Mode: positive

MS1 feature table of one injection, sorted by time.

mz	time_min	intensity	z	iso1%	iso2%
259.205	11.31	1.5e1	-	-	-
169.980	11.31	1.2e1	-	-	-
125.966	11.31	6.7e0	-	-	-
229.047	11.32	1.1e1	-	-	-
171.990	11.32	8.1e0	-	-	-
507.271	11.33	2.0e1	-	-	-
634.226	11.34	1.1e1	-	-	-
100.013	11.34	1.1e1	-	-	-
240.103	11.35	1.2e1	-	-	-
460.274	11.35	9.1e0	-	-	-
103.955	11.35	3.0e0	-	-	-
635.211	11.36	3.0e1	-	-	-
114.974	11.36	7.1e0	-	-	-
102.508	11.36	4.3e0	-	-	-
186.961	11.37	3.9e1	-	-	-
413.212	11.37	7.1e0	-	-	-
561.172	11.38	1.5e1	-	-	-
482.321	11.38	1.2e1	-	-	-
577.222	11.38	1.0e1	-	-	-
163.991	11.38	7.1e0	-	-	-
452.247	11.39	2.3e1	-	-	-
412.208	11.41	1.8e1	-	-	-
114.969	11.41	7.1e0	-	-	-
401.296	11.41	6.1e0	-	-	-
139.992	11.42	3.3e1	-	-	-
366.375	11.42	7.1e0	-	-	-
574.242	11.42	1.0e1	-	-	-
533.349	11.42	9.1e0	-	-	-
114.020	11.42	7.1e0	-	-	-
115.967	11.43	2.3e1	-	-	-
488.249	11.43	1.6e1	-	-	-
635.201	11.44	3.6e1	-	-	-
142.987	11.44	1.1e1	-	-	-
117.952	11.44	1.0e1	-	-	-
337.276	11.45	3.2e1	-	-	-
130.970	11.45	2.8e1	-	-	-
261.222	11.46	2.6e1	-	-	-
715.152	11.46	6.1e0	-	-	-
597.297	11.47	2.2e1	-	-	-
637.207	11.47	1.5e1	-	-	-
505.262	11.47	1.5e1	-	-	-
101.010	11.47	9.0e0	-	-	-
413.219	11.47	8.1e0	-	-	-
110.519	11.47	7.1e0	-	-	-
112.962	11.47	1.2e1	-	-	-
100.010	11.47	8.1e0	-	-	-
196.003	11.47	6.1e0	-	-	-
537.301	11.48	3.3e1	-	-	-
469.229	11.48	2.7e1	-	-	-
137.968	11.48	1.0e1	-	-	-
113.018	11.50	1.7e1	-	-	-
407.184	11.50	1.0e1	-	-	-
522.945	11.50	9.1e0	-	-	-
532.349	11.51	2.7e1	-	-	-
153.989	11.51	1.1e1	-	-	-
141.960	11.52	3.8e1	-	-	-
143.964	11.52	2.7e1	-	-	-
582.303	11.52	5.1e0	-	-	-
171.995	11.52	5.1e0	-	-	-
139.988	11.53	3.9e1	-	-	-
156.988	11.54	1.9e1	-	-	-
102.129	11.54	6.1e0	-	-	-
101.506	11.54	4.1e0	-	-	-
479.301	11.55	4.0e1	-	-	-
101.511	11.55	6.1e0	-	-	-
143.961	11.56	2.5e1	-	-	-
597.306	11.56	1.9e1	-	-	-
141.958	11.57	3.5e1	-	-	-
573.255	11.57	8.7e0	-	-	-
186.964	11.60	3.6e1	-	-	-
619.281	11.60	7.1e0	-	-	-
128.954	11.62	3.0e1	-	-	-
169.982	11.63	1.6e1	-	-	-
117.969	11.63	9.1e0	-	-	-
126.965	11.63	6.1e0	-	-	-
159.965	11.64	1.3e1	-	-	-
184.986	11.64	3.4e1	-	-	-
140.989	11.64	1.8e1	-	-	-
279.232	11.65	4.0e1	-	-	-
333.248	11.65	3.2e1	-	-	-
138.978	11.65	7.1e0	-	-	-
479.300	11.67	4.2e1	-	-	-
182.977	11.67	2.9e1	-	-	-
113.015	11.67	1.6e1	-	-	-
412.212	11.67	9.1e0	-	-	-
619.260	11.68	1.0e1	-	-	-
507.271	11.69	1.8e1	-	-	-
489.261	11.69	1.7e1	-	-	-
452.237	11.69	1.6e1	-	-	-
632.211	11.69	7.1e0	-	-	-
407.172	11.69	3.0e0	-	-	-
156.994	11.70	6.9e0	-	-	-
183.983	11.70	3.0e0	-	-	-
114.973	11.71	9.1e0	-	-	-
637.216	11.71	6.1e0	-	-	-
204.974	11.71	5.1e0	-	-	-
163.980	11.71	3.0e0	-	-	-
113.019	11.72	1.9e1	-	-	-
165.983	11.72	1.6e1	-	-	-
282.913	11.73	8.1e0	-	-	-
